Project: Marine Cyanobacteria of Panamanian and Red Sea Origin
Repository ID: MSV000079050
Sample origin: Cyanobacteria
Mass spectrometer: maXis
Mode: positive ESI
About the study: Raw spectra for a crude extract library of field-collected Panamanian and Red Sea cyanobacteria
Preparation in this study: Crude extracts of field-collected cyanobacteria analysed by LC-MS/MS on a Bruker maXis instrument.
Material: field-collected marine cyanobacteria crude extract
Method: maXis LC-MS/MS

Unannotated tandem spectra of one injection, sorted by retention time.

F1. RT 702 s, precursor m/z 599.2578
<peaks>
599.2623: 100
597.4152: 5
597.3153: 6
596.4561: 4
596.3727: 3
582.4627: 4
567.4321: 3
545.3347: 4
498.2047: 4
329.2109: 4
319.9417: 3
266.1937: 5
243.2099: 4
230.0920: 3
221.1501: 3
195.1177: 4
179.1209: 3
142.0822: 4
</peaks>

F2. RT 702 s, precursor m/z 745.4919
<peaks>
745.4965: 100
743.5711: 10
743.4946: 15
743.4033: 11
742.4838: 16
742.4007: 23
741.4852: 19
741.4011: 12
685.4791: 19
664.5011: 10
551.3756: 10
536.2641: 16
534.2793: 14
491.3500: 9
379.2265: 17
296.1453: 9
295.1725: 14
249.1970: 9
</peaks>

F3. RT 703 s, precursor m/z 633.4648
<peaks>
633.4682: 100
631.4521: 17
630.5585: 5
630.4510: 8
577.4537: 15
561.2880: 18
547.2777: 5
520.2892: 4
465.3361: 6
461.2332: 4
317.1463: 4
308.2192: 8
305.1747: 5
269.1453: 6
262.2190: 4
223.1373: 6
200.1018: 5
163.1528: 5
</peaks>

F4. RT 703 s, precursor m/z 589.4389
<peaks>
589.4419: 100
587.4228: 17
587.3262: 5
586.4157: 11
534.2339: 7
504.3345: 5
503.2265: 7
479.2608: 6
450.2580: 7
428.3189: 8
246.1138: 5
242.1874: 6
219.1777: 9
219.0972: 9
211.0625: 11
200.1014: 7
197.1214: 5
134.1029: 6
</peaks>

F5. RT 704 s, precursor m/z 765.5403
<peaks>
765.5470: 100
763.5690: 18
763.4627: 37
762.5154: 13
761.5992: 15
761.5576: 10
761.5042: 9
589.3552: 10
535.2669: 13
476.3124: 9
321.1667: 15
283.1240: 28
265.1061: 12
209.0989: 9
187.1297: 9
185.0786: 11
184.0738: 30
123.1177: 9
</peaks>

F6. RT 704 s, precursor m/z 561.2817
<peaks>
561.2849: 100
546.2635: 2
535.2677: 5
534.2598: 12
533.2522: 26
532.2466: 8
515.2424: 4
505.2570: 3
504.2512: 4
490.2379: 3
489.2292: 2
476.2224: 4
475.2392: 4
474.2388: 7
473.2352: 3
473.1964: 2
461.2701: 5
445.2283: 2
</peaks>

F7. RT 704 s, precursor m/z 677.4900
<peaks>
677.4954: 100
675.4635: 5
675.3337: 5
675.3131: 4
674.4613: 6
617.3967: 5
307.1574: 3
305.1777: 4
280.0888: 5
279.0843: 6
251.0916: 3
239.0864: 6
237.0748: 3
233.0803: 5
221.0773: 4
215.0691: 3
205.0892: 4
193.0844: 4
</peaks>

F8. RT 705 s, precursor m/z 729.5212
<peaks>
729.5269: 100
727.5087: 25
726.5301: 5
726.4817: 11
725.5576: 5
725.4846: 4
670.7787: 4
538.2658: 5
535.2704: 6
419.2732: 5
413.3041: 7
361.2704: 4
205.1348: 5
184.0693: 7
159.0927: 4
157.1018: 6
154.0542: 4
133.9335: 4
</peaks>

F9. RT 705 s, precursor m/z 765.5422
<peaks>
765.5474: 100
763.4565: 26
762.6368: 9
761.5934: 9
761.4886: 7
679.4447: 6
535.2735: 6
534.2727: 8
358.6517: 6
321.1653: 8
320.1620: 7
289.1349: 8
280.1726: 7
265.1077: 12
201.0901: 7
184.0730: 17
137.1333: 6
123.1045: 6
</peaks>

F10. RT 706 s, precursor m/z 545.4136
<peaks>
545.4171: 100
543.3845: 16
519.2738: 8
513.4168: 8
460.2430: 8
419.2791: 12
409.2990: 8
248.1694: 11
243.2066: 9
172.0966: 6
155.0666: 6
134.9799: 11
117.0765: 8
109.0958: 6
</peaks>

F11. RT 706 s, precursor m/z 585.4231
<peaks>
585.4218: 100
583.4134: 96
583.3393: 53
441.3202: 58
299.2067: 48
221.1495: 78
204.1419: 54
201.1681: 68
185.1315: 64
175.1490: 74
169.1000: 50
167.1069: 77
159.1145: 71
157.0967: 64
145.1001: 57
133.1002: 77
121.0997: 61
119.0827: 78
</peaks>

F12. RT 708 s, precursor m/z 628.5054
<peaks>
626.4778: 17
626.4263: 19
625.4263: 24
581.3099: 12
486.3469: 20
485.3446: 25
468.2046: 16
350.2019: 12
349.1952: 100
321.1687: 14
217.1909: 15
211.1546: 17
171.0648: 12
163.0792: 16
145.0953: 14
142.0554: 15
121.0641: 12
119.1016: 16
</peaks>

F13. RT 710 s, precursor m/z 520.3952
<peaks>
520.3976: 100
518.8256: 7
518.3801: 12
518.2866: 7
517.3776: 14
475.2545: 7
451.2128: 8
397.3014: 8
313.1972: 7
296.1516: 8
271.1543: 7
254.1391: 9
251.1454: 13
250.1457: 17
232.1302: 8
219.1328: 8
191.1064: 15
131.0862: 11
</peaks>

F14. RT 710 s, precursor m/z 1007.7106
<peaks>
1007.7175: 100
1005.6641: 6
1004.6600: 8
1003.6770: 15
979.7078: 7
943.6166: 5
732.3484: 6
718.5162: 6
659.4451: 8
594.4050: 12
487.3842: 7
484.2966: 5
460.3335: 5
430.3905: 7
251.1234: 8
237.1687: 7
161.0942: 8
151.0721: 7
</peaks>

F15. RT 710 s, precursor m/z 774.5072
<peaks>
774.5139: 100
772.4963: 36
771.5663: 8
714.4869: 12
712.4866: 7
603.3679: 7
602.3629: 8
584.3774: 6
545.3042: 7
351.1795: 8
335.1747: 9
334.1626: 17
310.1697: 8
295.1169: 15
277.1045: 14
260.1621: 10
249.1114: 10
184.0792: 6
</peaks>

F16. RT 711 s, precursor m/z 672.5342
<peaks>
672.5347: 100
670.5050: 62
670.4478: 57
669.5002: 43
529.3770: 56
509.3559: 43
421.2543: 54
391.2839: 42
370.2722: 79
336.2229: 49
326.1584: 45
295.2066: 45
295.1400: 49
294.1317: 44
284.1469: 44
210.0771: 46
164.1070: 83
160.0860: 44
</peaks>

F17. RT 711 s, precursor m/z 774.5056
<peaks>
774.5121: 100
772.4974: 46
771.5504: 9
718.4613: 11
714.4855: 10
712.4835: 9
657.4346: 9
603.3870: 12
352.1732: 8
334.1648: 19
332.1525: 12
306.1696: 16
295.1184: 21
288.1604: 12
277.1040: 28
273.1831: 9
260.1643: 24
231.0977: 18
</peaks>

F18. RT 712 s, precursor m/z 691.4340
<peaks>
691.4388: 100
689.5248: 15
689.4672: 8
688.4780: 9
633.4512: 6
632.4490: 9
631.4174: 16
519.2906: 10
333.2143: 6
269.0985: 7
261.1116: 6
252.0873: 8
251.0912: 28
233.0795: 11
223.0937: 7
206.0921: 6
205.0845: 26
133.1030: 6
</peaks>

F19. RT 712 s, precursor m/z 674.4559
<peaks>
674.4568: 100
672.5439: 48
672.4433: 16
671.5121: 19
671.4676: 18
655.5214: 14
591.2603: 16
551.3511: 19
478.3174: 12
422.2509: 12
421.2538: 35
361.2339: 19
335.2178: 20
294.1330: 23
237.0726: 17
221.1168: 14
211.0926: 12
209.1137: 14
</peaks>

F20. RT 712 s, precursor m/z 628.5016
<peaks>
626.4353: 15
626.3870: 11
625.4242: 9
611.4966: 16
552.2736: 18
551.2645: 35
550.2541: 100
539.4456: 10
485.3475: 17
477.2340: 28
455.3712: 9
350.2000: 12
349.2012: 47
327.2654: 13
296.9349: 9
241.1673: 14
156.0822: 14
101.0968: 9
</peaks>

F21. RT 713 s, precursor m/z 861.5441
<peaks>
861.5533: 20
858.5289: 17
750.4241: 26
749.4253: 38
731.4108: 19
694.3596: 22
693.3630: 59
675.3501: 22
638.3091: 14
637.2988: 29
619.2874: 19
528.3025: 27
527.2988: 100
472.2397: 16
471.2379: 67
416.1770: 26
415.1737: 98
163.1106: 25
</peaks>

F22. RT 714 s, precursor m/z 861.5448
<peaks>
861.5496: 27
750.4308: 35
749.4262: 43
731.4141: 31
694.3646: 29
693.3633: 48
675.3452: 24
638.3024: 25
637.3021: 43
563.2245: 23
528.3041: 43
527.2997: 93
472.2407: 25
471.2373: 100
416.1761: 30
415.1742: 87
205.1231: 16
163.1119: 23
</peaks>

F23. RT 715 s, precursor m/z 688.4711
<peaks>
688.4756: 39
686.4578: 19
632.4160: 9
631.4177: 20
576.3536: 10
519.2946: 32
459.2736: 8
325.1632: 17
317.1744: 9
269.1013: 19
252.0983: 11
251.0925: 100
233.0821: 23
223.0965: 24
205.0857: 50
189.0931: 9
187.0740: 11
177.0901: 8
</peaks>

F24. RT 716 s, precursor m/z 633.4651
<peaks>
633.4705: 100
631.4574: 3
631.3318: 3
630.5329: 3
630.4614: 2
618.4919: 2
552.2661: 2
551.2627: 5
550.2584: 10
535.2881: 2
478.2313: 3
477.2328: 4
377.2284: 2
303.1772: 2
267.1421: 2
243.1173: 3
200.1098: 2
171.0633: 4
</peaks>

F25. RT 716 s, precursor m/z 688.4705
<peaks>
688.4774: 68
686.4627: 25
632.4235: 8
631.4150: 35
628.4542: 10
579.3119: 13
576.3522: 14
519.2897: 27
325.1647: 20
308.1496: 8
269.1017: 36
252.0963: 20
251.0907: 100
233.0805: 35
223.0970: 20
205.0861: 41
187.0752: 15
177.0926: 15
</peaks>

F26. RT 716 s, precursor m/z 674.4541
<peaks>
674.4568: 100
672.5444: 35
672.4922: 21
672.4514: 29
671.4695: 22
657.4544: 15
594.2444: 14
529.3979: 20
477.3173: 22
327.1609: 23
295.2148: 17
294.1307: 33
293.1737: 30
253.0970: 14
251.0825: 16
250.1444: 15
208.1310: 16
169.0999: 15
</peaks>

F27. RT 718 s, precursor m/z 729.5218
<peaks>
729.5261: 100
727.5215: 17
726.5539: 6
725.6401: 5
725.5677: 7
691.5325: 5
686.5316: 4
672.4512: 5
671.4385: 4
606.2822: 5
605.2805: 11
575.3939: 4
285.1516: 5
251.0919: 7
217.1354: 7
155.1059: 4
146.1148: 6
122.1224: 5
</peaks>

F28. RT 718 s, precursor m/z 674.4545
<peaks>
674.4600: 100
672.5298: 11
672.4762: 11
671.4642: 11
605.3499: 9
535.2692: 15
519.3652: 10
514.3323: 9
503.3117: 10
477.3123: 13
421.2555: 11
335.2257: 11
294.1348: 11
293.1707: 14
277.2146: 11
237.1013: 19
187.0864: 13
110.0703: 9
</peaks>

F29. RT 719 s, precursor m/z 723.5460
<peaks>
723.5528: 100
721.5350: 47
721.3817: 7
720.5018: 17
720.4822: 17
719.4634: 7
689.5406: 18
635.4951: 8
608.3468: 10
606.2997: 9
559.2354: 8
468.3647: 8
449.2973: 7
439.3409: 10
423.3044: 13
413.3090: 7
213.1595: 8
130.0835: 9
</peaks>

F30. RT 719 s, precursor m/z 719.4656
<peaks>
719.4719: 100
717.5593: 24
717.4570: 11
716.5196: 10
715.5198: 12
699.5633: 12
687.5051: 7
609.3544: 7
607.3475: 9
571.3075: 8
503.2480: 9
437.2083: 8
435.1199: 8
423.3113: 11
374.2342: 8
343.2582: 10
340.2213: 8
180.0993: 10
</peaks>
